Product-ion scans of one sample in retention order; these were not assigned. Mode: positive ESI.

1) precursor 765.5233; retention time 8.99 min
Masse 625.5100 Int. 12
Masse 624.5073 Int. 19
Masse 623.5016 Int. 27
Masse 437.1890 Int. 5
Masse 379.8633 Int. 5
Masse 336.2469 Int. 6
Masse 269.1861 Int. 5
Masse 236.1456 Int. 5
Masse 185.0770 Int. 8
Masse 184.0721 Int. 100
Masse 172.1229 Int. 5
Masse 169.1068 Int. 7
Masse 161.1286 Int. 5
Masse 143.0864 Int. 5
Masse 128.0543 Int. 6
Masse 124.9915 Int. 8
Masse 119.0805 Int. 6
Masse 91.0510 Int. 5
Masse 86.0998 Int. 5

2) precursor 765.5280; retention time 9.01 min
Masse 761.5912 Int. 5
Masse 625.5277 Int. 9
Masse 624.5166 Int. 17
Masse 624.1462 Int. 7
Masse 623.5045 Int. 35
Masse 623.4026 Int. 6
Masse 239.2314 Int. 9
Masse 202.1716 Int. 7
Masse 185.0738 Int. 12
Masse 184.0724 Int. 100
Masse 184.0365 Int. 5
Masse 172.1286 Int. 5
Masse 171.0952 Int. 5
Masse 143.0827 Int. 5
Masse 107.0785 Int. 6
Masse 105.0690 Int. 6

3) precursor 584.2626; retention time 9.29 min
Masse 301.1641 Int. 4
Masse 300.1415 Int. 33
Masse 299.1388 Int. 100
Masse 287.1341 Int. 6
Masse 286.1314 Int. 23
Masse 227.1191 Int. 12
Masse 226.1116 Int. 4
Masse 211.0844 Int. 3

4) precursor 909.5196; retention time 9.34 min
Masse 909.5114 Int. 18
Masse 686.5222 Int. 6
Masse 650.5017 Int. 8
Masse 629.5629 Int. 7
Masse 628.6205 Int. 10
Masse 628.5335 Int. 12
Masse 627.5264 Int. 6
Masse 607.6135 Int. 7
Masse 604.5413 Int. 8
Masse 306.9782 Int. 14
Masse 305.9779 Int. 100
Masse 284.9932 Int. 13
Masse 283.9980 Int. 48
Masse 283.0222 Int. 25
Masse 281.9893 Int. 7
Masse 268.0013 Int. 9
Masse 267.0027 Int. 6
Masse 231.1163 Int. 7
Masse 184.0668 Int. 8
Masse 106.0762 Int. 7
Masse 104.1092 Int. 11
Masse 86.0944 Int. 6

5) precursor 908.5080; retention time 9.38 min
Masse 763.5023 Int. 6
Masse 630.1017 Int. 5
Masse 629.5480 Int. 7
Masse 628.5292 Int. 13
Masse 627.5359 Int. 23
Masse 577.5508 Int. 6
Masse 341.3000 Int. 6
Masse 306.9791 Int. 12
Masse 305.9811 Int. 100
Masse 284.9957 Int. 8
Masse 283.9953 Int. 34
Masse 283.0168 Int. 53
Masse 282.9858 Int. 12
Masse 282.0077 Int. 5
Masse 270.0077 Int. 6
Masse 267.9972 Int. 14
Masse 266.9975 Int. 12
Masse 206.0642 Int. 5
Masse 152.0740 Int. 6
Masse 119.0875 Int. 6
Masse 104.1043 Int. 5
Masse 86.0973 Int. 9

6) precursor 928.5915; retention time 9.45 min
Masse 628.5478 Int. 14
Masse 627.5288 Int. 28
Masse 626.5179 Int. 24
Masse 625.5175 Int. 34
Masse 624.5026 Int. 6
Masse 623.5004 Int. 21
Masse 603.5306 Int. 7
Masse 590.2821 Int. 9
Masse 305.9774 Int. 12
Masse 284.9816 Int. 9
Masse 283.9977 Int. 100
Masse 282.0045 Int. 11
Masse 268.0616 Int. 9
Masse 266.0112 Int. 10
Masse 265.2534 Int. 6
Masse 250.0583 Int. 8
Masse 220.0346 Int. 17
Masse 206.1024 Int. 18
Masse 188.0929 Int. 15
Masse 184.0722 Int. 23
Masse 152.0695 Int. 12
Masse 111.1151 Int. 6

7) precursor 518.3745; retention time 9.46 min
Masse 474.3178 Int. 6
Masse 473.3189 Int. 13
Masse 418.2438 Int. 5
Masse 417.2523 Int. 31
Masse 363.2056 Int. 16
Masse 362.1962 Int. 30
Masse 361.1917 Int. 100
Masse 306.1313 Int. 12
Masse 305.1285 Int. 38
Masse 264.1512 Int. 10
Masse 250.0630 Int. 7
Masse 249.0650 Int. 12

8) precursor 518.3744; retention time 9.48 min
Masse 474.3289 Int. 3
Masse 473.3343 Int. 8
Masse 473.1372 Int. 3
Masse 418.2546 Int. 3
Masse 417.2499 Int. 38
Masse 363.1814 Int. 3
Masse 362.1943 Int. 14
Masse 362.1522 Int. 4
Masse 361.1912 Int. 100
Masse 353.9606 Int. 4
Masse 306.1277 Int. 7
Masse 305.1311 Int. 35
Masse 249.0916 Int. 5
Masse 249.0620 Int. 13
Masse 219.1652 Int. 3

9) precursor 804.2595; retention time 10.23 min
Masse 802.5450 Int. 6
Masse 771.6771 Int. 6
Masse 769.6586 Int. 11
Masse 644.5305 Int. 7
Masse 449.2830 Int. 6
Masse 414.2534 Int. 6
Masse 185.0788 Int. 10
Masse 184.0731 Int. 100
Masse 183.9344 Int. 6
Masse 146.9797 Int. 6
Masse 120.9665 Int. 5

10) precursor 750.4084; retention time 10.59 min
Masse 713.3987 Int. 5
Masse 712.3792 Int. 25
Masse 711.3777 Int. 47
Masse 711.2457 Int. 3
Masse 710.3847 Int. 38
Masse 709.3819 Int. 100
Masse 375.9905 Int. 4
Masse 318.0406 Int. 3
Masse 281.8059 Int. 5
Masse 208.0894 Int. 3
Masse 184.0727 Int. 24
Masse 161.1235 Int. 3
Masse 148.9304 Int. 4

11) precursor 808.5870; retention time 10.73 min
Masse 808.5853 Int. 9
Masse 643.4785 Int. 6
Masse 625.5248 Int. 5
Masse 185.0850 Int. 11
Masse 184.0722 Int. 100
Masse 146.9788 Int. 12

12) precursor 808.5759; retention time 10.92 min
Masse 749.5140 Int. 5
Masse 625.5205 Int. 10
Masse 346.2753 Int. 6
Masse 341.3003 Int. 5
Masse 185.0749 Int. 9
Masse 184.0704 Int. 100
Masse 146.9839 Int. 13

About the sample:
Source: Mus musculus
Mass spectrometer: maXis
Study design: Mouse liver extracts from antibiotic-treated mice that were gavaged with bile acids (glycocholic, taurocholic and amino acid-conjugated cholic acids). The study looks at bile acid conjugates in the liver.
This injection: treatment: antibiotics and bile acid gavage; material: liver
Project: Antibiotic Mice Liver data
